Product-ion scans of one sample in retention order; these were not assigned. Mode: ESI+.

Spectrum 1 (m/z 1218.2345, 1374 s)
516.175 (173),
787.755 (148),
839.506 (112),
849.833 (143),
875.584 (282),
880.345 (140),
966.938 (366),
1042.280 (411),
1071.815 (172),
1128.113 (189),
1129.016 (348),
1130.108 (1000),
1132.803 (153),
1157.493 (310),
1158.493 (125),
1159.571 (151),
1160.703 (130),
1165.863 (260),
1175.855 (132),
1178.155 (206),
1178.975 (132),
1179.655 (329)

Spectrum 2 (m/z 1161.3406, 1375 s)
281.185 (99),
282.226 (44),
341.193 (44),
342.166 (70),
355.191 (245),
356.154 (120),
357.191 (78),
429.077 (238),
429.940 (41),
431.210 (50),
504.364 (125),
505.075 (58),
519.320 (49),
874.334 (67),
891.023 (49),
1110.548 (62),
1111.279 (86),
1113.197 (1000),
1127.333 (334)

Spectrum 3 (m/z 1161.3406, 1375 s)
281.112 (136),
341.056 (119),
355.049 (273),
356.075 (56),
370.119 (50),
429.185 (530),
430.073 (346),
430.840 (59),
446.251 (48),
503.250 (48),
504.068 (53),
519.162 (57),
577.072 (64),
998.732 (83),
999.696 (53),
1095.616 (69),
1096.369 (83),
1110.833 (125),
1112.258 (1000),
1112.894 (46),
1124.629 (94),
1126.173 (397)

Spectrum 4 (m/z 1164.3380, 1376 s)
342.947 (177),
355.083 (117),
356.009 (417),
357.148 (352),
429.063 (441),
430.248 (201),
431.212 (239),
432.033 (99),
433.184 (102),
503.214 (149),
504.184 (145),
505.167 (130),
506.148 (110),
860.702 (190),
898.991 (112),
1097.890 (143),
1101.344 (91),
1113.831 (374),
1114.585 (210),
1115.369 (1000),
1128.475 (160),
1129.508 (130)

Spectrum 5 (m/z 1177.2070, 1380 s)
545.381 (226),
806.913 (130),
887.711 (226),
1040.225 (279),
1041.140 (809),
1055.215 (889),
1068.891 (535),
1071.194 (462),
1089.834 (204),
1129.089 (466),
1131.849 (119),
1143.299 (879),
1148.474 (154),
1160.120 (1000),
1161.098 (487)

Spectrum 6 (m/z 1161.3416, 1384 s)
281.094 (257),
341.886 (77),
356.008 (217),
357.032 (111),
429.115 (621),
430.916 (502),
503.206 (161),
576.386 (190),
877.601 (181),
879.697 (158),
1040.037 (147),
1073.201 (165),
1111.591 (158),
1113.329 (1000),
1121.778 (217),
1126.738 (319),
1127.410 (324),
1129.186 (136),
1132.812 (249),
1133.944 (184),
1137.011 (365),
1144.177 (87)

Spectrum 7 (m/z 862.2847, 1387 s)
207.010 (75),
237.059 (1000),
311.056 (147),
355.030 (86),
371.072 (93),
385.060 (59),
429.041 (40),
445.054 (67),
459.085 (56),
533.074 (46),
607.115 (56),
802.591 (169),
803.595 (81)

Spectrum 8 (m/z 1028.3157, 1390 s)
163.060 (46),
207.069 (57),
223.064 (53),
237.079 (1000),
238.080 (250),
239.076 (151),
311.098 (53)

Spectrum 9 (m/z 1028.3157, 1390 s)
237.088 (123),
757.302 (42),
978.315 (893),
979.303 (1000)

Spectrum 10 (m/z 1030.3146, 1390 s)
163.060 (45),
207.069 (58),
223.064 (54),
237.079 (1000),
238.080 (390),
239.076 (360),
240.077 (59)

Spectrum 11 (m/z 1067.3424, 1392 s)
955.637 (237),
979.017 (75),
1011.565 (1000),
1031.870 (58),
1049.057 (50)

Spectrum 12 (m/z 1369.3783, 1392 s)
325.949 (43),
341.048 (110),
342.065 (100),
355.119 (310),
356.090 (97),
357.152 (49),
371.145 (52),
429.082 (369),
430.110 (212),
431.138 (223),
446.243 (46),
503.138 (95),
503.920 (105),
505.179 (73),
577.178 (90),
1020.806 (61),
1319.145 (213),
1332.809 (51),
1333.727 (223),
1335.160 (1000),
1337.134 (99)

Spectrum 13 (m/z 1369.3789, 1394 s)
281.101 (108),
341.046 (173),
342.241 (76),
355.013 (364),
356.131 (83),
359.093 (47),
360.066 (56),
371.108 (54),
429.078 (546),
430.114 (209),
445.065 (62),
446.188 (45),
503.060 (247),
504.109 (126),
835.601 (48),
1021.588 (47),
1095.001 (102),
1265.403 (76),
1318.168 (116),
1332.859 (486),
1333.656 (345),
1334.305 (1000)

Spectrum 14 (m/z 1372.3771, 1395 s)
296.034 (147),
342.220 (81),
343.112 (163),
355.178 (262),
356.103 (119),
357.298 (76),
429.179 (63),
430.112 (139),
431.052 (234),
432.224 (114),
503.269 (136),
504.349 (67),
506.099 (212),
1115.399 (71),
1283.054 (114),
1313.903 (61),
1320.760 (110),
1321.736 (96),
1335.484 (138),
1336.631 (441),
1337.311 (1000),
1339.293 (135)

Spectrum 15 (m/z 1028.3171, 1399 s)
163.060 (43),
207.069 (56),
223.063 (65),
237.079 (1000),
238.080 (237),
239.076 (135),
311.098 (54)

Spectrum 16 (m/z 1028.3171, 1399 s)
237.013 (112),
977.676 (131),
978.410 (422),
979.241 (1000)

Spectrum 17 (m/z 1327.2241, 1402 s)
925.022 (102),
962.932 (52),
1010.944 (58),
1026.995 (163),
1099.920 (68),
1101.084 (118),
1114.210 (59),
1115.093 (124),
1117.128 (61),
1131.198 (75),
1189.053 (961),
1203.130 (279),
1204.427 (302),
1205.227 (635),
1221.028 (830),
1276.339 (135),
1277.178 (961),
1277.793 (71),
1293.137 (1000),
1298.500 (106),
1327.219 (205)

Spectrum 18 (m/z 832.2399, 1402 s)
147.066 (151),
149.045 (245),
207.033 (88),
221.084 (556),
225.043 (136),
239.095 (105),
266.999 (159),
281.051 (554),
285.009 (160),
299.062 (219),
326.965 (74),
341.017 (309),
344.977 (64),
355.070 (1000),
359.028 (134),
400.984 (144),
415.036 (229),
429.089 (56)

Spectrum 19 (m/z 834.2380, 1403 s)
147.066 (240),
149.045 (419),
207.032 (131),
221.084 (769),
222.085 (170),
223.080 (162),
225.043 (195),
239.095 (138),
266.999 (186),
281.051 (686),
282.052 (246),
283.048 (274),
285.009 (195),
299.062 (292),
341.017 (306),
342.018 (150),
343.016 (183),
355.070 (1000),
356.070 (502),
357.067 (705),
415.036 (187),
417.034 (217)

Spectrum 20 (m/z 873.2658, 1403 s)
309.304 (119),
427.353 (119),
483.452 (226),
601.760 (75),
605.835 (120),
624.842 (90),
632.922 (113),
689.688 (194),
690.692 (207),
710.831 (117),
791.823 (172),
812.628 (412),
813.737 (1000),
814.650 (428),
815.733 (243),
826.812 (134),
836.755 (339),
850.890 (79),
855.741 (392),
858.960 (175),
860.936 (82),
870.610 (81)

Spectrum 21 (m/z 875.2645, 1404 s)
184.103 (292),
528.679 (186),
550.442 (148),
574.398 (82),
621.282 (57),
654.761 (111),
692.843 (229),
744.078 (90),
750.636 (141),
780.757 (222),
795.748 (294),
796.977 (64),
815.624 (1000),
816.688 (942),
818.804 (92),
838.712 (49),
839.687 (77),
840.738 (61),
844.557 (90),
860.786 (153),
861.786 (99),
862.793 (50)

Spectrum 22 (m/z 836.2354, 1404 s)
147.065 (236),
149.045 (467),
221.084 (641),
222.085 (251),
223.081 (406),
266.999 (151),
281.051 (505),
282.051 (280),
283.048 (415),
299.060 (219),
301.059 (174),
341.017 (187),
343.015 (275),
355.070 (623),
356.070 (454),
357.067 (1000),
358.067 (317),
359.064 (276),
402.983 (155),
417.033 (204),
652.600 (716),
776.594 (273)

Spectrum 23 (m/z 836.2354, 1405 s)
266.957 (76),
267.974 (76),
268.961 (99),
281.027 (155),
282.014 (116),
282.997 (183),
283.989 (57),
355.047 (517),
356.055 (506),
357.036 (1000),
358.029 (392),
359.044 (288),
430.198 (67),
431.197 (121),
432.053 (71),
433.094 (66),
505.105 (173),
506.086 (112),
507.147 (122),
776.579 (406),
777.592 (169),
819.149 (87)

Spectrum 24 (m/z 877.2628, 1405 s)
95.063 (62),
155.129 (62),
159.205 (59),
184.073 (1000),
431.524 (65),
636.542 (63),
781.599 (64),
788.913 (115)

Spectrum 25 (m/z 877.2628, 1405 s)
184.108 (523),
535.115 (130),
605.238 (207),
694.540 (716),
751.705 (139),
754.554 (206),
757.877 (135),
789.089 (205),
796.644 (139),
797.632 (166),
816.861 (437),
817.769 (1000),
818.703 (893),
819.798 (270),
841.733 (320),
842.383 (146),
848.606 (240),
850.232 (217),
856.654 (158),
859.640 (283),
860.622 (176),
863.012 (136)

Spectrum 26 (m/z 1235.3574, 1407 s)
280.995 (92),
343.035 (45),
355.080 (360),
429.126 (252),
430.172 (169),
431.066 (67),
445.376 (46),
503.194 (174),
504.346 (142),
505.281 (106),
1171.396 (53),
1186.114 (209),
1187.289 (1000),
1200.688 (92),
1201.512 (198)

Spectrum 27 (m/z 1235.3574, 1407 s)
281.046 (54),
340.913 (63),
342.214 (91),
355.143 (218),
356.215 (141),
371.223 (42),
429.136 (324),
430.089 (115),
447.156 (67),
503.132 (209),
504.135 (129),
724.028 (44),
824.640 (51),
1185.484 (346),
1186.367 (1000),
1199.801 (107),
1200.504 (101)

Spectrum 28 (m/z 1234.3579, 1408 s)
267.026 (43),
281.156 (144),
324.980 (75),
341.037 (92),
355.158 (335),
371.091 (57),
429.153 (365),
445.233 (67),
503.141 (349),
826.690 (42),
1151.649 (45),
1183.960 (206),
1185.234 (1000),
1199.497 (265),
1216.083 (57)

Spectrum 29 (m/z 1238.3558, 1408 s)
343.059 (56),
355.138 (48),
357.142 (80),
358.155 (41),
429.102 (104),
430.026 (62),
431.232 (153),
505.107 (162),
1172.053 (41),
1187.453 (95),
1188.287 (244),
1189.191 (1000),
1203.383 (226)

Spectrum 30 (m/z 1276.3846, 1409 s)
823.555 (78),
830.290 (57),
967.134 (244),
1101.058 (144),
1114.819 (425),
1158.810 (87),
1187.975 (146),
1189.032 (1000),
1216.907 (198),
1228.222 (271),
1245.242 (61),
1258.572 (48),
1262.403 (132)

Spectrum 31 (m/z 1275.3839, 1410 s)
665.641 (119),
824.824 (114),
839.633 (112),
891.150 (104),
926.916 (102),
1020.115 (159),
1099.129 (164),
1112.885 (135),
1127.400 (100),
1128.884 (154),
1135.831 (192),
1144.018 (165),
1156.867 (215),
1187.207 (1000),
1211.428 (120),
1216.869 (278),
1222.372 (236),
1240.067 (356),
1241.061 (232),
1256.889 (141),
1257.973 (426),
1264.170 (251)

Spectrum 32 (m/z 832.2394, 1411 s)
147.066 (146),
149.045 (242),
207.032 (85),
221.084 (473),
225.043 (120),
239.095 (93),
266.999 (147),
281.051 (535),
285.010 (149),
299.062 (218),
326.966 (64),
341.017 (287),
344.977 (59),
355.070 (1000),
359.028 (137),
400.984 (137),
415.037 (227),
429.088 (57)

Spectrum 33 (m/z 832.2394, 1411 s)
266.992 (82),
281.051 (201),
341.025 (51),
355.069 (1000),
429.037 (132),
503.137 (165),
577.057 (48)

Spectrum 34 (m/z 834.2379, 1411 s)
147.066 (225),
149.045 (444),
184.073 (1000),
207.032 (127),
221.084 (681),
222.085 (124),
223.080 (158),
225.043 (188),
266.999 (187),
281.051 (636),
282.051 (242),
283.048 (233),
285.010 (147),
299.061 (280),
341.017 (292),
342.017 (141),
343.015 (204),
355.070 (952),
356.070 (414),
357.067 (599),
415.035 (152),
417.034 (185)

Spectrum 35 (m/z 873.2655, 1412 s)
441.397 (95),
690.592 (122),
710.781 (118),
748.745 (115),
752.623 (132),
805.725 (121),
812.626 (368),
813.698 (1000),
814.638 (463),
823.635 (287),
826.776 (153),
827.878 (119),
837.837 (158),
838.715 (220),
841.380 (273),
843.335 (272),
844.384 (96),
854.759 (157),
855.793 (295),
856.647 (118),
859.149 (184),
863.273 (172)

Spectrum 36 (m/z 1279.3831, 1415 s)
431.267 (157),
521.345 (163),
543.202 (194),
661.909 (154),
823.831 (1000),
825.011 (656),
864.941 (182),
894.054 (164),
899.679 (213),
998.207 (182),
1025.956 (177),
1041.842 (159),
1103.162 (589),
1117.064 (184),
1160.235 (223),
1188.076 (250),
1190.951 (752),
1191.569 (233),
1221.301 (159),
1248.031 (283),
1252.636 (249),
1261.993 (185)

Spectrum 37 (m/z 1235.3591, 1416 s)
325.088 (357),
355.314 (227),
429.138 (222),
430.215 (630),
431.294 (520),
503.229 (534),
504.264 (526),
801.952 (240),
802.791 (583),
821.933 (612),
823.445 (224),
835.007 (854),
835.952 (781),
926.472 (340),
927.345 (191),
963.622 (404),
1152.064 (195),
1171.477 (193),
1187.241 (1000),
1200.569 (200),
1213.095 (233),
1218.081 (197)

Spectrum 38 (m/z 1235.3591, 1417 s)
281.076 (162),
340.956 (109),
355.099 (126),
429.107 (303),
801.731 (242),
802.815 (307),
803.748 (209),
820.996 (475),
821.947 (282),
833.971 (1000),
834.741 (746),
925.692 (519),
926.508 (539),
1030.665 (149),
1147.007 (375),
1176.862 (107),
1185.752 (215),
1186.357 (363),
1188.559 (140),
1191.165 (170),
1200.379 (201),
1226.583 (159)

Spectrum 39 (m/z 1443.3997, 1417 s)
355.057 (402),
356.197 (96),
357.207 (102),
401.015 (57),
429.006 (755),
430.028 (435),
431.030 (218),
445.190 (131),
503.139 (289),
505.001 (266),
519.258 (59),
577.045 (94),
800.674 (51),
1170.089 (102),
1281.352 (147),
1355.994 (347),
1379.992 (52),
1392.529 (157),
1407.743 (357),
1408.585 (724),
1409.396 (1000),
1426.333 (97)

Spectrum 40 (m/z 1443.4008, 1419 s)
324.952 (102),
327.936 (46),
340.981 (245),
355.052 (472),
356.128 (125),
371.190 (59),
415.938 (80),
428.977 (713),
430.023 (308),
445.295 (120),
503.047 (165),
504.141 (109),
1169.777 (109),
1186.198 (52),
1391.805 (61),
1405.654 (94),
1406.746 (158),
1407.730 (621),
1408.394 (1000)

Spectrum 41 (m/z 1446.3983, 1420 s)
341.940 (169),
344.168 (213),
355.054 (277),
356.086 (284),
357.135 (361),
359.052 (71),
402.859 (92),
429.136 (141),
430.085 (174),
431.081 (100),
503.378 (164),
504.195 (133),
505.141 (77),
655.227 (71),
1358.321 (168),
1393.823 (99),
1395.204 (160),
1408.627 (127),
1409.535 (131),
1410.801 (942),
1411.499 (1000),
1428.134 (87)

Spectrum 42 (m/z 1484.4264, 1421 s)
822.253 (276),
866.475 (205),
867.546 (159),
901.730 (250),
1146.129 (339),
1253.088 (219),
1308.998 (350),
1323.058 (236),
1342.902 (144),
1344.226 (339),
1393.081 (353),
1395.270 (366),
1396.214 (261),
1397.159 (1000),
1414.569 (233),
1426.647 (430),
1428.043 (188),
1436.237 (207),
1447.895 (450),
1451.522 (359),
1467.253 (256),
1468.056 (238)

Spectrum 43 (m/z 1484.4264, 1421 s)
766.843 (649),
823.712 (690),
824.738 (171),
836.993 (190),
857.878 (419),
899.550 (168),
1033.546 (252),
1234.057 (232),
1267.200 (325),
1268.260 (445),
1341.105 (334),
1344.647 (423),
1359.195 (142),
1394.244 (1000),
1395.323 (308),
1396.109 (499),
1418.497 (301),
1438.867 (521),
1449.286 (167),
1451.859 (240),
1467.415 (435)

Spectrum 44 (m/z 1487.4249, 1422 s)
582.200 (303),
743.545 (261),
824.706 (291),
848.648 (468),
902.933 (529),
916.142 (320),
1029.218 (269),
1222.981 (367),
1236.976 (665),
1302.860 (491),
1317.726 (463),
1325.923 (264),
1382.968 (323),
1397.008 (745),
1398.960 (1000),
1418.137 (306),
1428.544 (543),
1437.760 (339),
1449.062 (336),
1468.074 (419),
1469.192 (748),
1471.335 (525)

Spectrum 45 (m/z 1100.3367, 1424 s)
142.986 (54),
158.111 (56),
226.024 (54),
237.079 (1000),
238.079 (192),
426.117 (64),
462.037 (57),
472.989 (60),
526.477 (57),
686.747 (60),
743.237 (58),
768.037 (57),
840.187 (70),
886.925 (80),
1042.726 (67)

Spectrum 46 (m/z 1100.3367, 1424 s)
90.932 (56),
186.837 (62),
190.918 (57),
207.069 (69),
237.079 (1000),
279.003 (57),
283.258 (62),
325.395 (66),
349.363 (62),
359.955 (53),
478.547 (65),
491.502 (67),
708.575 (61),
712.846 (68),
769.657 (63),
790.456 (56),
1025.682 (59)

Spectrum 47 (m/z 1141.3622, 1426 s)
295.052 (280),
528.810 (258),
870.696 (137),
981.045 (231),
999.396 (385),
1005.794 (245),
1053.742 (272),
1057.867 (446),
1082.599 (1000),
1087.631 (223),
1090.005 (563),
1092.730 (340),
1094.728 (129),
1099.913 (457),
1101.809 (182),
1102.847 (570),
1106.708 (828),
1115.723 (276),
1122.390 (622),
1123.735 (202)

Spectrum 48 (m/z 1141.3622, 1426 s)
651.650 (277),
750.441 (226),
779.527 (363),
815.797 (311),
817.132 (261),
885.581 (216),
889.463 (527),
900.007 (859),
900.802 (509),
901.806 (1000),
924.723 (454),
991.804 (320),
1026.811 (262),
1044.319 (790),
1056.711 (329),
1078.891 (302),
1093.135 (295),
1099.826 (548),
1117.816 (468),
1121.809 (360),
1122.892 (429),
1123.901 (212)

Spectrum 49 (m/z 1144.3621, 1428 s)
355.194 (438),
640.599 (352),
839.697 (613),
874.715 (328),
891.582 (420),
902.757 (422),
948.844 (256),
997.898 (733),
1028.690 (592),
1055.027 (557),
1056.397 (1000),
1057.091 (332),
1058.808 (240),
1059.696 (242),
1085.211 (253),
1086.335 (731),
1093.963 (463),
1102.997 (276),
1119.882 (260),
1125.775 (358),
1127.011 (286),
1128.277 (645)

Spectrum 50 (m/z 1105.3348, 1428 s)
1055.758 (357),
1056.375 (1000)

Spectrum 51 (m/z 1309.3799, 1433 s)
281.151 (87),
283.161 (47),
340.896 (118),
341.845 (85),
355.116 (234),
356.120 (104),
357.160 (165),
429.095 (272),
430.143 (137),
431.084 (199),
503.153 (158),
504.027 (67),
505.109 (83),
1222.170 (141),
1244.179 (55),
1245.034 (48),
1249.937 (45),
1259.873 (196),
1261.083 (1000),
1261.850 (44),
1274.899 (139),
1275.522 (303)

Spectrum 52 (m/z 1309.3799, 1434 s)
281.016 (62),
282.016 (59),
327.039 (54),
341.133 (161),
342.129 (44),
355.014 (356),
356.060 (166),
371.177 (68),
429.184 (515),
430.157 (123),
444.994 (99),
503.068 (154),
504.137 (179),
577.102 (45),
1021.360 (42),
1221.023 (113),
1244.216 (55),
1258.663 (178),
1259.615 (344),
1260.372 (1000),
1274.433 (271),
1309.389 (64)

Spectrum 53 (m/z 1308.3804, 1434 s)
280.958 (76),
299.046 (53),
324.959 (73),
340.979 (165),
354.992 (321),
355.829 (47),
371.124 (87),
415.048 (62),
429.043 (484),
445.232 (43),
502.952 (447),
577.045 (70),
799.021 (46),
1219.928 (75),
1242.527 (96),
1257.093 (65),
1258.088 (266),
1259.162 (1000),
1273.272 (252)

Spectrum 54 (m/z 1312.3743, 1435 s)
341.087 (172),
342.013 (92),
343.252 (116),
355.164 (291),
356.016 (79),
357.167 (153),
371.138 (233),
429.186 (271),
430.457 (96),
431.095 (156),
503.281 (264),
504.198 (106),
536.156 (84),
1039.229 (80),
1060.971 (113),
1245.550 (96),
1260.744 (116),
1261.638 (249),
1262.739 (394),
1263.407 (1000),
1276.744 (106),
1277.557 (241)

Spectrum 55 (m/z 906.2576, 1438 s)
147.066 (230),
149.045 (497),
186.984 (92),
207.033 (99),
221.084 (710),
225.043 (301),
239.096 (157),
266.999 (214),
281.051 (563),
285.011 (183),
299.061 (304),
341.018 (1000),
355.070 (913),
359.028 (448),
400.984 (172),
415.037 (216),
429.085 (252),
577.139 (91),
600.305 (76),
605.102 (75),
656.668 (97),
790.224 (82)

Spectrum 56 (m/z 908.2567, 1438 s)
147.066 (351),
149.045 (592),
207.033 (250),
221.085 (1000),
222.085 (317),
225.043 (389),
266.999 (238),
281.051 (695),
282.052 (295),
283.049 (251),
285.010 (248),
299.062 (278),
341.018 (921),
342.018 (529),
343.016 (558),
355.070 (910),
356.071 (589),
357.068 (603),
359.029 (403),
360.029 (232),
361.026 (250),
431.087 (232)

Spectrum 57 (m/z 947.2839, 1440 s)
689.748 (327),
708.395 (643),
709.514 (499),
789.790 (291),
797.607 (805),
828.100 (542),
864.987 (1000),
887.834 (637),
888.575 (572),
897.768 (366),
902.668 (978),
906.684 (299),
907.359 (412),
910.725 (548),
911.748 (736),
917.037 (309),
917.796 (286),
921.101 (411),
928.452 (534),
929.070 (564),
931.207 (311),
945.226 (283)

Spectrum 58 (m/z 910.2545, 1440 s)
147.065 (306),
149.045 (632),
207.033 (240),
221.084 (1000),
222.084 (371),
223.081 (413),
225.044 (335),
281.051 (554),
282.052 (315),
283.048 (433),
341.017 (753),
342.018 (587),
343.015 (854),
344.015 (329),
355.070 (646),
356.069 (510),
357.067 (808),
358.066 (229),
359.029 (302),
360.029 (288),
361.026 (345),
431.086 (257)

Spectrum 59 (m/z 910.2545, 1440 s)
267.010 (58),
269.008 (63),
281.056 (102),
282.025 (72),
283.012 (84),
341.023 (188),
342.003 (177),
343.009 (253),
344.027 (85),
355.061 (366),
356.031 (323),
357.045 (473),
358.040 (171),
359.037 (99),
429.088 (511),
430.092 (617),
431.066 (1000),
432.065 (586),
433.063 (282),
505.092 (73),
892.140 (84),
893.198 (85)

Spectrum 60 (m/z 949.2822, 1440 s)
549.767 (215),
616.460 (386),
756.396 (164),
778.492 (171),
808.581 (473),
837.775 (857),
863.819 (1000),
864.803 (347),
866.614 (300),
867.665 (164),
887.653 (404),
889.855 (224),
891.747 (169),
898.724 (371),
913.496 (320),
919.630 (246),
922.656 (182),
928.819 (235),
931.648 (318),
932.853 (223),
934.740 (278),
940.188 (460)

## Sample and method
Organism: Homo sapiens
Extract: modified Folch chloroform/methanol
Material: plasma
Method: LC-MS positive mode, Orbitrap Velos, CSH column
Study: From prevention to disease perturbations: A multi-omic assessment of exercise and myocardial infarctions
MassIVE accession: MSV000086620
